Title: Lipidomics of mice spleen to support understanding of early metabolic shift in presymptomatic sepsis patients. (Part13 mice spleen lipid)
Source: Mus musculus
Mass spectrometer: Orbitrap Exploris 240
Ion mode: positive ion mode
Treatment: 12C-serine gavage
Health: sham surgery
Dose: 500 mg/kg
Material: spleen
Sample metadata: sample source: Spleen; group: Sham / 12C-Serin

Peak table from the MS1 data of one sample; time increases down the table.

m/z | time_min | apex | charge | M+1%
1102.265 | 12.27 | 5.4e5 | - | -
1104.264 | 12.27 | 2.2e5 | 1 | 46
610.221 | 12.28 | 8.6e5 | 1 | 56
740.265 | 12.28 | 5.7e5 | 1 | 71
1135.254 | 12.29 | 3.7e5 | 1 | 94
1134.254 | 12.32 | 2.9e5 | - | -
1190.316 | 12.32 | 1.8e5 | 1 | 103
379.014 | 12.36 | 2.8e5 | - | -
834.259 | 12.37 | 2.7e5 | 1 | 70
836.257 | 12.42 | 1.7e5 | - | -
756.582 | 12.50 | 1.9e5 | - | -
668.263 | 12.52 | 6.7e5 | 1 | 62
938.282 | 12.52 | 2.1e5 | 1 | 92
834.656 | 12.53 | 3.0e5 | - | -
895.619 | 12.53 | 1.9e5 | - | -
728.559 | 12.54 | 7.8e5 | 1 | 54
634.541 | 12.54 | 6.9e5 | 1 | 45
1103.265 | 12.54 | 2.6e5 | 1 | 78
815.213 | 12.54 | 2.3e5 | - | -
425.312 | 12.54 | 1.9e5 | - | -
920.330 | 12.55 | 1.9e6 | 1 | 76
754.575 | 12.55 | 1.7e6 | 1 | 47
948.361 | 12.55 | 1.2e6 | 1 | 87
1100.266 | 12.55 | 4.6e5 | 1 | 91
1072.235 | 12.55 | 2.3e5 | 1 | 96
662.572 | 12.55 | 1.9e5 | - | -
758.569 | 12.55 | 1.8e5 | - | -
833.651 | 12.56 | 6.0e5 | - | -
934.330 | 12.56 | 5.1e5 | 1 | 77
810.599 | 12.56 | 4.8e5 | 1 | 34
933.324 | 12.56 | 4.0e5 | - | -
919.309 | 12.56 | 2.5e5 | - | -
299.062 | 12.57 | 2.2e5 | 1 | 23
639.496 | 12.58 | 5.1e5 | 1 | 43
734.606 | 12.58 | 2.2e5 | - | -
355.070 | 12.58 | 2.2e5 | - | -
816.215 | 12.58 | 2.0e5 | 1 | 78
785.653 | 12.59 | 7.4e5 | 1 | 49
1044.204 | 12.59 | 5.8e5 | 1 | 97
655.470 | 12.59 | 4.0e5 | 1 | 51
914.231 | 12.59 | 2.2e5 | - | -
1048.201 | 12.59 | 2.2e5 | - | -
202.078 | 12.60 | 1.0e6 | - | -
203.086 | 12.60 | 1.8e5 | - | -
781.594 | 12.63 | 2.6e5 | - | -
913.233 | 12.64 | 3.7e5 | - | -
766.575 | 12.64 | 2.0e5 | 1 | 47
910.238 | 12.65 | 2.0e6 | - | -
214.918 | 12.66 | 2.5e5 | - | -
911.237 | 12.68 | 1.1e6 | 1 | 51
964.301 | 12.68 | 5.9e5 | 1 | 90
780.591 | 12.69 | 4.6e5 | - | -
1045.297 | 12.77 | 3.5e5 | 1 | 48
1012.268 | 12.78 | 1.6e6 | 1 | 89
991.184 | 12.78 | 1.9e5 | 1 | 69
665.506 | 12.78 | 1.8e5 | - | -
820.279 | 12.79 | 4.1e5 | 1 | 48
1029.283 | 12.79 | 3.1e5 | 1 | 69
990.238 | 12.79 | 2.5e5 | - | -
1044.297 | 12.81 | 7.4e5 | - | -
743.194 | 12.81 | 3.9e5 | 1 | 45
741.195 | 12.82 | 6.6e5 | - | -
818.279 | 12.82 | 6.5e5 | 1 | 81
818.566 | 12.82 | 4.1e5 | 1 | 55
660.553 | 12.82 | 3.3e5 | - | -
742.196 | 12.83 | 5.0e5 | - | -
718.295 | 12.83 | 4.6e5 | 1 | 35
665.535 | 12.86 | 1.7e5 | 1 | 37
799.595 | 12.87 | 1.9e5 | - | -
566.551 | 12.94 | 6.5e5 | 1 | 38
639.640 | 12.94 | 2.3e5 | 1 | 46
548.540 | 12.96 | 3.5e5 | 1 | 39
588.533 | 12.96 | 2.9e5 | 1 | 39
864.648 | 12.98 | 1.0e6 | 1 | 55
838.633 | 13.02 | 7.4e5 | - | -
1006.167 | 13.03 | 5.9e5 | - | -
1072.234 | 13.05 | 5.8e5 | 1 | 103
1075.234 | 13.05 | 4.1e5 | 1 | 52
967.211 | 13.05 | 3.8e5 | - | -
816.639 | 13.05 | 3.2e5 | - | -
1011.251 | 13.05 | 2.4e5 | - | -
1026.283 | 13.07 | 9.7e5 | 1 | 91
1005.167 | 13.07 | 6.8e5 | - | -
1007.166 | 13.07 | 5.8e5 | 1 | 66
991.186 | 13.07 | 5.0e5 | 1 | 66
990.186 | 13.07 | 4.8e5 | - | -
989.188 | 13.07 | 4.2e5 | - | -
720.555 | 13.07 | 3.3e5 | 1 | 48
785.653 | 13.07 | 2.1e5 | - | -
969.209 | 13.08 | 3.2e5 | - | -
730.575 | 13.08 | 3.1e5 | 1 | 49
1074.235 | 13.09 | 5.1e5 | - | -
1086.248 | 13.09 | 2.7e5 | 1 | 80
971.206 | 13.09 | 1.9e5 | - | -
908.238 | 13.10 | 9.9e5 | 1 | 86
1164.287 | 13.10 | 2.1e5 | 1 | 60
510.525 | 13.11 | 2.2e5 | - | -
847.618 | 13.12 | 1.8e5 | - | -
1163.289 | 13.12 | 1.7e5 | - | -
610.541 | 13.13 | 1.5e6 | 1 | 42
615.496 | 13.13 | 1.3e6 | 1 | 44
631.470 | 13.13 | 6.6e5 | - | -
834.257 | 13.13 | 5.7e5 | - | -
789.079 | 13.13 | 4.4e5 | - | -
304.300 | 13.13 | 3.0e5 | - | -
1255.189 | 13.13 | 3.0e5 | 1 | 101
1194.315 | 13.13 | 3.0e5 | - | -
288.922 | 13.13 | 2.8e5 | - | -
1000.292 | 13.13 | 2.7e5 | - | -
836.617 | 13.13 | 2.7e5 | - | -
484.384 | 13.13 | 2.4e5 | - | -
793.584 | 13.13 | 2.4e5 | - | -
766.574 | 13.13 | 2.2e5 | - | -
638.572 | 13.13 | 2.0e5 | - | -
786.575 | 13.13 | 2.0e5 | - | -
758.560 | 13.13 | 1.8e5 | - | -
1313.249 | 13.13 | 1.8e5 | - | -
761.224 | 13.14 | 6.3e5 | - | -
802.284 | 13.14 | 5.1e5 | - | -
803.287 | 13.14 | 4.4e5 | - | -
834.616 | 13.14 | 4.2e5 | - | -
776.574 | 13.14 | 4.2e5 | - | -
998.292 | 13.14 | 3.6e5 | - | -
764.574 | 13.14 | 3.5e5 | - | -
801.588 | 13.14 | 3.2e5 | - | -
772.566 | 13.14 | 2.8e5 | - | -
452.395 | 13.14 | 2.4e5 | - | -
1059.256 | 13.14 | 2.3e5 | - | -
1068.044 | 13.14 | 2.3e5 | - | -
780.585 | 13.14 | 2.3e5 | - | -
528.411 | 13.14 | 2.2e5 | - | -
1254.190 | 13.14 | 2.1e5 | - | -
869.647 | 13.14 | 2.0e5 | - | -
778.576 | 13.15 | 9.8e5 | - | -
723.533 | 13.15 | 5.8e5 | - | -
724.534 | 13.15 | 4.5e5 | - | -
653.144 | 13.15 | 4.1e5 | - | -
797.182 | 13.15 | 3.7e5 | - | -
749.548 | 13.15 | 2.0e5 | - | -
1038.266 | 13.17 | 1.8e6 | - | -
759.896 | 13.17 | 1.4e6 | 3 | 97
794.583 | 13.17 | 1.1e6 | - | -
1086.322 | 13.17 | 9.8e5 | - | -
651.146 | 13.17 | 8.7e5 | - | -
730.537 | 13.17 | 7.6e5 | - | -
368.425 | 13.17 | 7.3e5 | - | -
496.421 | 13.17 | 6.7e5 | - | -
857.634 | 13.17 | 6.7e5 | - | -
468.389 | 13.17 | 6.5e5 | - | -
770.566 | 13.17 | 6.4e5 | - | -
750.678 | 13.17 | 6.1e5 | - | -
865.636 | 13.17 | 6.0e5 | - | -
840.650 | 13.19 | 1.9e6 | 1 | 62
1075.184 | 13.19 | 1.9e6 | - | -
1099.320 | 13.19 | 1.9e6 | - | -
299.062 | 13.19 | 1.7e6 | - | -
1037.272 | 13.19 | 1.6e6 | - | -
268.978 | 13.19 | 1.5e6 | - | -
389.397 | 13.19 | 1.2e6 | - | -
268.081 | 13.19 | 9.0e5 | - | -
268.331 | 13.19 | 8.9e5 | - | -
526.431 | 13.19 | 8.0e5 | - | -
816.096 | 13.19 | 7.1e5 | - | -
927.186 | 13.19 | 6.2e5 | - | -
355.070 | 13.20 | 2.0e6 | - | -
1137.253 | 13.20 | 1.7e6 | 1 | 51
1134.254 | 13.20 | 1.6e6 | 1 | 92
810.596 | 13.20 | 1.6e6 | - | -
781.575 | 13.20 | 1.4e6 | - | -
1192.313 | 13.20 | 1.3e6 | - | -
285.010 | 13.20 | 1.3e6 | - | -
756.635 | 13.20 | 1.1e6 | - | -
819.723 | 13.20 | 1.0e6 | - | -
429.089 | 13.20 | 9.6e5 | - | -
792.706 | 13.20 | 9.6e5 | - | -
1191.317 | 13.20 | 9.3e5 | - | -
788.955 | 13.20 | 8.8e5 | - | -
808.592 | 13.20 | 8.4e5 | - | -
777.073 | 13.20 | 8.3e5 | - | -
268.580 | 13.20 | 8.3e5 | - | -
726.535 | 13.20 | 8.3e5 | - | -
762.559 | 13.20 | 7.8e5 | - | -
779.576 | 13.20 | 7.4e5 | - | -
728.821 | 13.20 | 6.5e5 | - | -
814.026 | 13.20 | 6.3e5 | - | -
308.026 | 13.20 | 6.3e5 | - | -
781.325 | 13.20 | 5.4e5 | - | -
797.960 | 13.21 | 2.0e6 | - | -
768.552 | 13.21 | 1.5e6 | 1 | 57
767.064 | 13.21 | 1.4e6 | 2 | 48
890.662 | 13.21 | 1.4e6 | 1 | 60
754.575 | 13.21 | 1.3e6 | - | -
803.589 | 13.21 | 1.2e6 | - | -
823.604 | 13.21 | 1.1e6 | - | -
778.617 | 13.21 | 1.1e6 | - | -
791.583 | 13.21 | 9.1e5 | - | -
592.566 | 13.21 | 7.9e5 | - | -
776.074 | 13.21 | 7.8e5 | - | -
746.886 | 13.21 | 7.7e5 | - | -
812.346 | 13.21 | 6.4e5 | - | -
783.575 | 13.21 | 6.2e5 | - | -
815.636 | 13.22 | 1.3e6 | - | -
792.583 | 13.22 | 1.3e6 | 1 | 38
657.486 | 13.22 | 9.5e5 | - | -
772.571 | 13.22 | 9.4e5 | - | -
752.558 | 13.22 | 8.8e5 | - | -
787.078 | 13.22 | 8.6e5 | - | -
801.589 | 13.22 | 8.0e5 | - | -
839.619 | 13.22 | 7.8e5 | - | -
641.512 | 13.23 | 1.7e6 | - | -
1058.255 | 13.23 | 1.2e6 | 1 | 85
753.558 | 13.23 | 9.4e5 | - | -
877.305 | 13.23 | 9.0e5 | - | -
788.831 | 13.23 | 8.0e5 | - | -
745.548 | 13.23 | 7.9e5 | - | -
812.473 | 13.23 | 7.0e5 | - | -
856.634 | 13.23 | 6.8e5 | - | -
819.852 | 13.23 | 6.8e5 | - | -
805.593 | 13.23 | 6.7e5 | - | -
763.067 | 13.23 | 6.0e5 | - | -
482.405 | 13.23 | 5.8e5 | - | -
624.237 | 13.24 | 2.0e6 | - | -
625.237 | 13.24 | 1.4e6 | 1 | 59
850.669 | 13.24 | 1.1e6 | 1 | 48
892.662 | 13.24 | 8.4e5 | - | -
814.098 | 13.24 | 7.7e5 | - | -
798.087 | 13.24 | 7.5e5 | - | -
812.598 | 13.24 | 7.1e5 | - | -
801.468 | 13.24 | 5.9e5 | - | -
826.984 | 13.24 | 5.5e5 | - | -
783.452 | 13.24 | 4.8e5 | - | -
618.583 | 13.25 | 1.0e6 | - | -
774.567 | 13.25 | 1.0e6 | - | -
834.255 | 13.25 | 7.6e5 | - | -
815.976 | 13.25 | 6.4e5 | - | -
640.563 | 13.25 | 6.1e5 | - | -
807.218 | 13.25 | 5.5e5 | - | -
766.342 | 13.25 | 5.3e5 | - | -
771.123 | 13.25 | 5.1e5 | - | -
840.117 | 13.25 | 5.0e5 | - | -
743.548 | 13.25 | 5.0e5 | - | -
808.970 | 13.25 | 4.9e5 | - | -
849.625 | 13.25 | 4.5e5 | - | -
852.628 | 13.25 | 4.2e5 | - | -
438.379 | 13.25 | 3.8e5 | - | -
540.447 | 13.25 | 2.9e5 | - | -
821.605 | 13.26 | 7.0e5 | - | -
821.728 | 13.26 | 6.2e5 | - | -
836.114 | 13.26 | 5.5e5 | - | -
772.789 | 13.26 | 5.4e5 | - | -
863.499 | 13.26 | 5.3e5 | - | -
772.681 | 13.26 | 5.0e5 | - | -
778.073 | 13.26 | 4.7e5 | - | -
850.871 | 13.26 | 4.1e5 | - | -
816.224 | 13.26 | 3.9e5 | - | -
756.897 | 13.26 | 3.9e5 | - | -
836.250 | 13.27 | 7.1e5 | - | -
834.487 | 13.27 | 6.1e5 | - | -
814.348 | 13.27 | 5.9e5 | - | -
841.494 | 13.27 | 5.6e5 | - | -
763.564 | 13.27 | 4.9e5 | - | -
732.544 | 13.27 | 4.8e5 | - | -
785.206 | 13.27 | 4.7e5 | - | -
696.651 | 13.27 | 4.5e5 | - | -
790.704 | 13.27 | 4.2e5 | - | -
919.673 | 13.27 | 3.9e5 | - | -
916.085 | 13.27 | 3.9e5 | - | -
762.896 | 13.27 | 3.5e5 | - | -
839.992 | 13.27 | 3.4e5 | - | -
797.713 | 13.28 | 7.0e5 | - | -
927.689 | 13.28 | 5.8e5 | - | -
792.139 | 13.28 | 5.6e5 | - | -
810.473 | 13.28 | 5.3e5 | - | -
810.847 | 13.28 | 5.1e5 | - | -
767.898 | 13.28 | 5.1e5 | - | -
861.502 | 13.28 | 5.0e5 | - | -
1154.851 | 13.28 | 4.5e5 | - | -
894.659 | 13.28 | 4.3e5 | - | -
797.837 | 13.28 | 4.3e5 | - | -
828.733 | 13.28 | 4.2e5 | - | -
727.541 | 13.28 | 4.2e5 | - | -
1049.209 | 13.28 | 4.2e5 | - | -
777.685 | 13.28 | 4.1e5 | - | -
779.455 | 13.28 | 4.1e5 | - | -
817.852 | 13.28 | 4.1e5 | - | -
832.363 | 13.28 | 4.1e5 | - | -
740.216 | 13.28 | 3.8e5 | - | -
846.998 | 13.28 | 3.5e5 | - | -
753.332 | 13.28 | 3.4e5 | - | -
224.128 | 13.28 | 3.4e5 | - | -
697.654 | 13.28 | 3.3e5 | - | -
750.110 | 13.28 | 3.3e5 | - | -
1155.354 | 13.28 | 3.1e5 | - | -
773.654 | 13.29 | 1.9e6 | 1 | 42
796.585 | 13.29 | 1.1e6 | 1 | 82
822.602 | 13.29 | 1.0e6 | - | -
785.580 | 13.29 | 9.2e5 | 1 | 56
790.583 | 13.29 | 8.4e5 | - | -
816.100 | 13.29 | 7.3e5 | 2 | 58
787.245 | 13.29 | 6.7e5 | - | -
1297.344 | 13.29 | 6.1e5 | 1 | 101
787.360 | 13.29 | 5.8e5 | - | -
835.990 | 13.29 | 5.5e5 | - | -
763.009 | 13.29 | 5.4e5 | - | -
825.107 | 13.29 | 5.3e5 | - | -
839.867 | 13.29 | 5.2e5 | - | -
850.500 | 13.29 | 4.8e5 | - | -
1296.342 | 13.29 | 4.4e5 | - | -
841.612 | 13.29 | 4.4e5 | - | -
782.243 | 13.29 | 4.3e5 | - | -
791.916 | 13.29 | 4.2e5 | 3 | 85
843.623 | 13.29 | 4.2e5 | - | -
786.957 | 13.29 | 4.2e5 | - | -
837.864 | 13.29 | 4.1e5 | - | -
792.336 | 13.29 | 4.0e5 | - | -
792.030 | 13.29 | 3.9e5 | - | -
780.908 | 13.29 | 3.6e5 | - | -
881.650 | 13.29 | 3.6e5 | - | -
803.715 | 13.29 | 3.5e5 | - | -
1155.107 | 13.29 | 3.4e5 | - | -
850.749 | 13.29 | 3.4e5 | - | -
856.256 | 13.29 | 3.2e5 | - | -
854.627 | 13.29 | 2.9e5 | - | -
927.290 | 13.29 | 2.8e5 | - | -
926.269 | 13.29 | 2.5e5 | - | -
813.684 | 13.31 | 2.0e6 | 1 | 57
852.500 | 13.31 | 8.4e5 | - | -
776.617 | 13.31 | 8.3e5 | - | -
843.494 | 13.31 | 7.2e5 | - | -
824.984 | 13.31 | 6.9e5 | - | -
777.575 | 13.31 | 6.6e5 | - | -
780.795 | 13.31 | 5.6e5 | - | -
826.860 | 13.31 | 5.5e5 | - | -
766.235 | 13.31 | 5.2e5 | - | -
861.632 | 13.31 | 5.1e5 | - | -
843.371 | 13.31 | 5.1e5 | - | -
839.742 | 13.31 | 5.1e5 | - | -
830.488 | 13.31 | 4.9e5 | - | -
821.481 | 13.31 | 4.8e5 | - | -
879.648 | 13.31 | 4.7e5 | - | -
846.871 | 13.31 | 4.7e5 | - | -
785.688 | 13.31 | 4.6e5 | - | -
820.103 | 13.31 | 4.5e5 | - | -
817.933 | 13.31 | 4.3e5 | - | -
764.674 | 13.31 | 4.2e5 | - | -
746.772 | 13.31 | 4.1e5 | - | -
767.788 | 13.31 | 4.0e5 | - | -
904.669 | 13.31 | 3.9e5 | - | -
749.885 | 13.31 | 3.2e5 | - | -
817.981 | 13.31 | 3.0e5 | - | -
916.680 | 13.31 | 2.7e5 | - | -
830.651 | 13.32 | 2.1e6 | 1 | 59
772.583 | 13.32 | 1.2e6 | 1 | 52
806.602 | 13.32 | 1.1e6 | - | -
846.624 | 13.32 | 6.5e5 | - | -
788.579 | 13.32 | 6.5e5 | - | -
814.223 | 13.32 | 6.3e5 | - | -
834.116 | 13.32 | 6.1e5 | 2 | 116
775.909 | 13.32 | 5.6e5 | - | -
806.479 | 13.32 | 5.5e5 | - | -
772.455 | 13.32 | 5.5e5 | - | -
865.136 | 13.32 | 5.4e5 | - | -
758.005 | 13.32 | 5.0e5 | - | -
787.133 | 13.32 | 4.7e5 | - | -
828.609 | 13.32 | 4.4e5 | - | -
939.098 | 13.32 | 4.4e5 | - | -
803.469 | 13.32 | 4.4e5 | - | -
788.914 | 13.32 | 4.1e5 | - | -
777.352 | 13.32 | 4.1e5 | - | -
859.880 | 13.32 | 3.9e5 | - | -
754.891 | 13.32 | 3.9e5 | - | -
749.998 | 13.32 | 3.8e5 | - | -
779.130 | 13.32 | 3.7e5 | - | -
766.010 | 13.32 | 3.7e5 | - | -
813.265 | 13.32 | 3.6e5 | - | -
870.639 | 13.32 | 3.6e5 | - | -
888.652 | 13.32 | 3.6e5 | - | -
852.375 | 13.32 | 3.6e5 | - | -
774.072 | 13.32 | 3.6e5 | - | -
814.936 | 13.32 | 2.8e5 | - | -
790.468 | 13.33 | 6.5e5 | - | -
795.255 | 13.33 | 6.3e5 | - | -
804.928 | 13.33 | 5.9e5 | - | -
783.910 | 13.33 | 5.2e5 | - | -
819.487 | 13.33 | 4.9e5 | - | -
854.251 | 13.33 | 4.8e5 | - | -
795.031 | 13.33 | 4.5e5 | - | -
890.526 | 13.33 | 4.4e5 | - | -
852.126 | 13.33 | 4.3e5 | - | -
813.975 | 13.33 | 4.2e5 | - | -
837.740 | 13.33 | 4.2e5 | - | -
766.120 | 13.33 | 4.2e5 | - | -
1183.877 | 13.33 | 4.1e5 | - | -
782.132 | 13.33 | 4.0e5 | - | -
798.368 | 13.33 | 3.8e5 | 3 | 102
821.354 | 13.33 | 3.4e5 | - | -
841.369 | 13.33 | 3.2e5 | - | -
843.121 | 13.34 | 5.9e5 | - | -
832.236 | 13.34 | 5.7e5 | - | -
808.478 | 13.34 | 5.5e5 | - | -
